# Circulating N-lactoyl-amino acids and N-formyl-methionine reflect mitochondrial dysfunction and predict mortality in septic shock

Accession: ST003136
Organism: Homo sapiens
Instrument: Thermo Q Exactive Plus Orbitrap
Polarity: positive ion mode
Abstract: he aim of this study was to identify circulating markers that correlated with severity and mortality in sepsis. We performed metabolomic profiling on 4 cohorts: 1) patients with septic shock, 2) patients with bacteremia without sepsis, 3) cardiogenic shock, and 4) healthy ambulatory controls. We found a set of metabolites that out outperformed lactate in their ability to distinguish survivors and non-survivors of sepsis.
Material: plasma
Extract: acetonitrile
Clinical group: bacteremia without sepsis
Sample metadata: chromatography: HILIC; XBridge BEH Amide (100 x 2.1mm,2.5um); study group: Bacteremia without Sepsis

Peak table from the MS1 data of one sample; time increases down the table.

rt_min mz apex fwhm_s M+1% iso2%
3.72 339.048 2.3e5 19 - -
3.72 456.332 2.2e5 6 25 -
3.72 550.062 2.0e5 21 - -
3.72 397.044 1.8e5 21 - -
3.72 660.063 1.6e5 16 - -
3.72 289.041 1.6e5 21 - -
3.72 445.054 1.5e5 19 - -
3.72 452.044 1.3e5 18 - -
3.72 337.051 1.2e5 19 - -
3.72 662.060 1.2e5 24 - -
3.72 609.055 1.2e5 16 - -
3.72 78.784 1.1e5 9 - -
3.72 79.672 1.1e5 9 - -
3.72 418.553 1.1e5 14 - -
3.72 341.044 1.1e5 19 - -
3.72 656.069 1.0e5 23 - -
3.72 872.076 9.6e4 23 - -
3.72 417.555 8.3e4 14 - -
3.72 723.051 8.2e4 27 - -
3.72 606.061 8.1e4 31 - -
3.72 608.057 7.6e4 10 - -
3.72 392.050 6.6e4 14 - -
3.72 364.551 6.5e4 13 - -
3.72 549.064 6.1e4 14 - -
3.72 365.550 5.7e4 24 - -
3.72 93.065 5.3e4 20 - -
3.72 870.078 5.3e4 21 - -
3.72 79.005 4.8e4 15 - -
3.72 553.557 4.4e4 13 - -
3.72 79.894 4.3e4 23 - -
3.72 196.067 4.1e4 24 - -
3.72 111.044 4.1e4 24 - -
3.72 715.128 4.1e4 19 - -
3.72 194.070 4.0e4 24 - -
3.72 500.054 3.4e4 13 - -
3.72 71.060 3.2e4 41 - -
3.74 130.050 8.3e5 10 6 -
3.74 127.050 4.8e5 11 9 -
3.74 132.989 4.2e5 5 - -
3.74 471.032 4.1e5 5 12 -
3.74 146.081 3.8e5 5 - -
3.74 76.039 2.9e5 11 - -
3.74 159.076 2.1e5 11 - -
3.74 323.056 1.8e5 7 - -
3.74 124.039 1.6e5 20 - -
3.74 98.060 1.3e5 14 - -
3.74 172.097 1.2e5 14 - -
3.74 217.107 1.1e5 7 - -
3.74 160.097 1.0e5 6 - -
3.74 100.039 9.7e4 20 - -
3.74 128.045 9.5e4 14 - -
3.74 141.066 9.5e4 20 - -
3.74 138.055 9.5e4 16 - -
3.74 90.055 7.8e4 20 - -
3.74 271.227 7.5e4 15 - -
3.74 126.022 7.1e4 6 - -
3.74 108.081 6.8e4 7 - -
3.74 118.050 6.6e4 15 - -
3.74 145.061 6.1e4 10 - -
3.74 167.107 6.0e4 9 - -
3.74 153.066 5.9e4 41 - -
3.74 131.082 5.8e4 20 - -
3.74 140.045 5.8e4 11 - -
3.74 205.064 5.6e4 6 - -
3.74 322.031 5.5e4 5 - -
3.74 173.081 5.2e4 9 - -
3.74 154.050 4.7e4 16 - -
3.74 180.065 4.6e4 10 - -
3.74 235.118 4.6e4 5 - -
3.74 97.065 4.5e4 20 - -
3.74 171.102 4.3e4 11 - -
3.74 129.102 4.0e4 28 - -
3.74 105.034 4.0e4 10 - -
3.74 171.076 4.0e4 20 - -
3.74 173.092 4.0e4 20 - -
3.74 174.076 3.7e4 16 - -
3.74 137.060 3.4e4 21 - -
3.74 253.216 3.4e4 18 - -
3.76 144.066 8.3e5 11 8 -
3.76 239.091 3.8e5 5 - -
3.76 188.128 3.6e5 5 - -
3.76 113.060 2.4e5 6 - -
3.76 85.028 2.4e5 5 - -
3.76 190.107 2.3e5 6 - -
3.76 142.123 2.1e5 5 - -
3.76 102.055 1.9e5 16 - -
3.76 153.041 1.3e5 14 - -
3.76 170.970 8.9e4 9 - -
3.76 165.021 8.1e4 6 - -
3.76 255.098 7.7e4 4 - -
3.76 186.076 7.5e4 11 - -
3.76 204.123 7.4e4 6 - -
3.76 125.096 6.7e4 4 - -
3.76 107.086 6.4e4 6 - -
3.76 141.048 6.2e4 4 - -
3.76 345.014 6.0e4 5 - -
3.76 152.107 5.8e4 4 - -
3.76 361.166 4.3e4 7 - -
3.76 168.066 3.5e4 16 - -
3.78 271.092 6.1e5 9 12 -
3.78 466.316 2.7e5 6 29 -
3.78 144.982 1.6e5 12 - -
3.78 256.224 1.5e5 7 - -
3.78 129.035 1.4e5 5 - -
3.78 268.075 1.2e5 11 - -
3.78 430.295 1.1e5 6 - -
3.78 448.306 1.1e5 5 - -
3.78 187.096 8.2e4 10 - -
3.78 483.343 7.1e4 4 - -
3.78 207.013 6.9e4 5 - -
3.78 268.102 6.8e4 10 - -
3.78 229.155 6.1e4 6 - -
3.78 230.103 4.7e4 6 - -
3.80 254.220 3.9e5 7 - -
3.80 121.028 2.6e5 7 - -
3.80 196.061 9.1e4 7 - -
3.80 454.316 3.9e4 5 - -
3.82 150.112 2.7e5 5 - -
3.82 237.148 8.6e4 7 - -
3.82 219.138 7.4e4 6 - -
3.82 216.123 5.2e4 9 - -
3.82 206.102 3.9e4 5 - -
3.82 555.310 3.9e4 5 - -
3.82 180.102 3.7e4 24 - -
3.82 189.069 3.6e4 10 - -
3.84 244.065 5.3e5 6 - -
3.84 204.087 2.3e5 10 - -
3.84 252.125 2.2e5 9 - -
3.84 243.069 1.2e5 6 - -
3.84 538.149 7.3e4 7 - -
3.84 126.055 6.7e4 16 - -
3.84 255.144 6.6e4 6 - -
3.84 123.055 6.2e4 29 - -
3.84 251.129 5.8e4 7 - -
3.84 227.039 5.3e4 5 - -
3.84 348.039 5.0e4 6 - -
3.84 154.061 4.9e4 35 - -
3.84 275.095 4.5e4 10 - -
3.84 95.086 4.3e4 31 - -
3.84 275.160 3.4e4 5 - -
3.86 162.055 7.8e5 5 - -
3.86 83.086 5.3e5 6 7 -
3.86 337.142 3.2e5 7 13 -
3.86 99.055 1.9e5 47 - -
3.86 299.139 1.7e5 10 20 -
3.86 118.065 1.6e5 5 - -
3.86 251.075 1.3e5 6 - -
3.86 301.118 1.0e5 12 - -
3.86 147.115 1.0e5 6 - -
3.86 218.133 9.4e4 5 - -
3.86 221.092 8.8e4 9 - -
3.86 182.081 8.3e4 15 - -
3.86 203.081 7.8e4 7 - -
3.86 155.070 6.4e4 36 - -
3.86 131.070 6.2e4 5 - -
3.86 239.106 6.2e4 9 - -
3.86 228.098 6.1e4 5 - -
3.86 364.142 6.0e4 9 - -
3.86 266.106 5.5e4 10 - -
3.86 189.058 5.4e4 6 - -
3.86 101.035 5.2e4 44 - -
3.86 101.060 5.1e4 11 - -
3.86 191.073 4.8e4 6 - -
3.86 170.081 4.7e4 15 - -
3.86 290.105 4.6e4 7 - -
3.86 322.107 4.6e4 5 - -
3.86 372.738 4.3e4 11 - -
3.86 224.093 4.1e4 12 - -
3.86 159.047 3.8e4 7 - -
3.86 154.086 3.7e4 16 - -
3.86 219.068 3.7e4 5 - -
3.86 158.067 3.4e4 6 - -
3.86 229.118 3.3e4 6 - -
3.86 310.131 3.3e4 15 - -
3.86 187.126 3.3e4 44 - -
3.86 432.179 3.3e4 5 - -
3.88 298.115 8.3e5 5 11 -
3.88 269.088 5.0e5 6 - -
3.88 82.945 4.4e5 13 - -
3.88 166.072 4.3e5 6 - -
3.88 271.075 3.7e5 5 13 -
3.88 96.922 3.3e5 11 - -
3.88 190.081 3.1e5 5 14 -
3.88 89.035 2.1e5 9 - -
3.88 125.071 1.8e5 56 - -
3.88 198.862 1.7e5 11 - -
3.88 196.865 1.7e5 13 - -
3.88 408.179 1.5e5 7 - -
3.88 248.040 1.4e5 5 - -
3.88 256.821 1.3e5 13 - -
3.88 249.021 1.3e5 5 - -
3.88 360.069 1.2e5 5 - -
3.88 302.196 1.2e5 18 - -
3.88 188.092 1.2e5 8 - -
3.88 223.088 1.0e5 4 - -
3.88 305.999 1.0e5 5 - -
3.88 254.824 9.9e4 13 - -
3.88 98.919 9.8e4 11 - -
3.88 314.779 9.5e4 11 - -
3.88 112.896 9.4e4 11 - -
3.88 312.155 9.2e4 7 - -
3.88 156.077 8.8e4 8 - -
3.88 513.299 8.5e4 5 - -
3.88 140.904 8.3e4 11 - -
3.88 173.129 7.6e4 8 - -
3.88 180.087 7.5e4 7 - -
3.88 760.584 7.5e4 10 - -
3.88 176.092 7.3e4 7 - -
3.88 258.818 7.2e4 13 - -
3.88 250.037 6.2e4 4 - -
3.88 142.061 6.1e4 8 - -
3.88 272.795 5.9e4 11 - -
3.88 139.025 5.9e4 6 - -
3.88 270.170 5.5e4 5 - -
3.88 200.859 5.5e4 13 - -
3.88 250.988 5.4e4 10 - -
3.88 146.126 5.2e4 5 - -
3.88 346.132 5.0e4 9 - -
3.88 147.003 5.0e4 8 - -
3.88 312.782 5.0e4 13 - -
3.88 270.798 5.0e4 10 - -
3.88 136.062 4.9e4 55 - -
3.88 138.066 4.9e4 10 - -
3.88 113.046 4.8e4 19 - -
3.88 553.294 4.6e4 5 - -
3.88 127.087 4.5e4 71 - -
3.88 288.119 4.4e4 5 - -
3.88 235.133 4.2e4 5 - -
3.88 435.179 4.0e4 7 - -
3.88 120.056 4.0e4 67 - -
3.88 432.693 4.0e4 5 - -
3.88 276.196 4.0e4 14 - -
3.88 256.118 3.8e4 11 - -
3.88 222.076 3.7e4 5 - -
3.88 250.079 3.7e4 5 - -
3.88 330.753 3.7e4 10 - -
3.88 244.118 3.5e4 9 - -
3.88 430.696 3.5e4 6 - -
3.88 274.792 3.4e4 9 - -
3.88 374.735 3.3e4 11 - -
3.88 347.000 3.2e4 6 - -
3.90 75.055 2.4e5 100 - -
3.90 430.316 1.8e5 5 28 -
3.90 138.907 1.3e5 11 - -
3.90 172.072 1.1e5 8 - -
3.90 343.006 1.0e5 8 - -
3.90 291.070 1.0e5 6 - -
3.90 155.045 9.6e4 5 - -
3.90 274.165 8.3e4 8 - -
3.90 189.087 7.6e4 5 - -
3.90 345.003 7.2e4 9 - -
3.90 718.022 6.1e4 8 - -
3.90 320.096 5.8e4 5 - -
3.90 316.776 5.6e4 13 - -
3.90 291.119 5.5e4 6 - -
3.90 720.019 4.8e4 8 - -
3.90 341.009 4.7e4 8 - -
3.90 263.139 4.3e4 5 - -
3.90 214.836 3.8e4 11 - -
3.90 290.002 3.5e4 5 - -
3.90 212.839 3.3e4 9 - -
3.90 99.092 3.3e4 29 - -
3.92 219.084 2.2e5 6 - -
3.92 134.027 1.1e5 6 - -
3.92 263.103 7.7e4 6 - -
3.92 171.063 6.9e4 4 - -
3.92 237.087 6.2e4 6 - -
3.92 88.022 4.6e4 13 - -
3.92 347.961 4.4e4 6 - -
3.94 186.113 6.4e4 11 - -
3.94 544.307 4.3e4 6 - -
3.94 362.082 3.3e4 10 - -
3.97 290.160 2.5e5 6 - -
3.97 501.263 1.3e5 5 - -
3.97 313.101 9.4e4 6 - -
3.97 437.034 7.2e4 6 - -
3.97 174.998 6.5e4 11 - -
3.97 300.181 6.3e4 10 - -
3.97 158.118 5.4e4 9 - -
3.97 236.998 5.2e4 8 - -
3.97 294.957 3.7e4 8 - -
3.99 238.071 6.7e4 6 - -
3.99 227.053 5.2e4 5 - -
3.99 216.077 4.0e4 13 - -
3.99 275.106 3.9e4 19 - -
4.01 73.076 1.8e5 6 - -
4.01 251.128 6.0e4 5 - -
4.01 88.112 3.5e4 8 - -
4.03 244.154 3.6e5 7 13 -
4.03 307.020 2.9e5 6 - -
4.03 176.038 1.3e5 5 - -
4.03 309.017 1.0e5 6 - -
4.03 364.978 1.0e5 5 - -
4.03 366.975 7.2e4 5 - -
4.03 322.994 5.6e4 6 - -
4.03 128.954 5.2e4 6 - -
4.03 522.154 3.6e4 6 - -
4.05 146.060 6.9e5 4 17 -
4.05 86.096 6.0e5 7 - -
4.05 265.035 3.0e5 7 - -
4.05 104.992 3.0e5 13 - -
4.05 533.091 1.3e5 6 - -
4.05 153.090 1.2e5 5 - -
4.05 428.301 9.0e4 6 - -
4.05 341.066 8.8e4 7 - -
4.05 158.084 7.0e4 5 - -
4.05 495.029 6.1e4 5 - -
4.05 462.197 5.4e4 7 - -
4.05 155.087 3.6e4 4 - -
4.05 525.329 3.5e4 5 - -
4.05 517.011 3.4e4 6 - -
4.07 118.065 9.3e5 4 14 17
4.07 409.187 4.9e5 6 27 -
4.07 132.081 4.7e5 6 - -
4.07 475.133 4.3e5 6 21 -
4.07 206.095 2.9e5 6 - -
4.07 157.076 2.4e5 6 - -
4.07 431.168 2.3e5 5 - -
4.07 701.204 1.9e5 5 - -
4.07 679.222 1.3e5 5 - -
4.07 176.128 1.1e5 8 - -
4.07 333.078 1.0e5 8 - -
4.07 143.073 1.0e5 5 - -
4.07 338.150 9.7e4 6 - -
4.07 221.092 9.2e4 8 - -
4.07 304.212 8.7e4 9 - -
4.07 160.076 8.0e4 8 - -
4.07 115.054 7.3e4 5 - -
4.07 142.065 5.9e4 5 - -
4.07 499.247 5.7e4 6 - -
4.07 228.076 5.3e4 6 - -
4.07 290.269 3.7e4 41 - -
4.07 301.187 3.7e4 24 - -
4.07 517.330 3.7e4 5 - -
4.09 144.081 6.1e5 8 11 -
4.09 91.054 4.9e5 5 7 -
4.09 259.049 3.8e5 5 - -
4.09 130.065 3.1e5 8 - -
4.09 170.060 2.0e5 6 - -
4.09 560.306 1.6e5 5 - -
4.09 291.031 1.5e5 8 - -
4.09 218.093 1.3e5 9 - -
4.09 380.256 1.3e5 21 - -
4.09 117.057 1.2e5 7 - -
4.09 235.071 1.1e5 7 - -
4.09 662.193 1.0e5 7 - -
4.09 494.080 1.0e5 7 - -
4.09 189.068 9.4e4 5 - -
4.09 156.102 9.3e4 7 - -
4.09 74.023 9.1e4 7 - -
4.09 229.154 8.4e4 8 - -
4.09 183.102 6.9e4 7 - -
4.09 128.107 6.6e4 15 - -
4.09 467.152 6.1e4 11 - -
4.09 478.197 6.1e4 8 - -
4.09 162.113 6.0e4 26 - -
4.09 155.045 5.7e4 9 - -
4.09 79.054 5.2e4 6 - -
4.09 346.009 4.1e4 7 - -
4.09 128.082 3.8e4 48 - -
4.09 122.071 3.4e4 54 - -
4.09 126.091 3.2e4 41 - -
4.11 94.065 9.0e5 5 10 -
4.11 121.078 2.7e5 7 - -
4.11 436.122 2.7e5 7 27 -
4.11 77.038 2.6e5 6 - -
4.11 337.142 1.9e5 15 - -
4.11 430.161 1.8e5 13 - -
4.11 287.160 1.6e5 5 - -
4.11 200.140 1.4e5 6 - -
4.11 479.128 1.3e5 5 - -
4.11 477.213 1.2e5 9 - -
4.11 99.067 1.1e5 49 - -
4.11 623.182 1.1e5 5 - -
4.11 105.070 1.0e5 6 - -
4.11 782.568 1.0e5 14 55 30
4.11 308.173 9.5e4 6 - -
4.11 135.003 9.2e4 11 - -
4.11 758.568 9.0e4 14 77 -
4.11 311.183 7.3e4 5 - -
4.11 668.399 7.3e4 5 - -
4.11 170.092 6.8e4 15 - -
4.11 178.122 5.8e4 11 - -
4.11 268.105 5.7e4 7 - -
4.11 263.056 5.6e4 14 - -
4.11 327.008 5.4e4 39 - -
4.11 312.155 5.4e4 13 - -
4.11 375.098 5.1e4 9 - -
4.11 309.142 5.1e4 8 - -
4.11 133.097 5.1e4 8 - -
4.11 226.108 4.2e4 14 - -
4.11 188.049 4.1e4 9 - -
4.11 279.102 4.0e4 17 - -
4.11 78.046 3.5e4 6 - -
4.11 786.600 3.2e4 17 - -
4.11 150.027 3.2e4 8 - -
4.13 167.084 7.2e5 7 - -
4.13 190.086 5.1e5 7 - -
4.13 192.105 3.3e5 7 - -
4.13 397.111 2.7e5 8 29 -
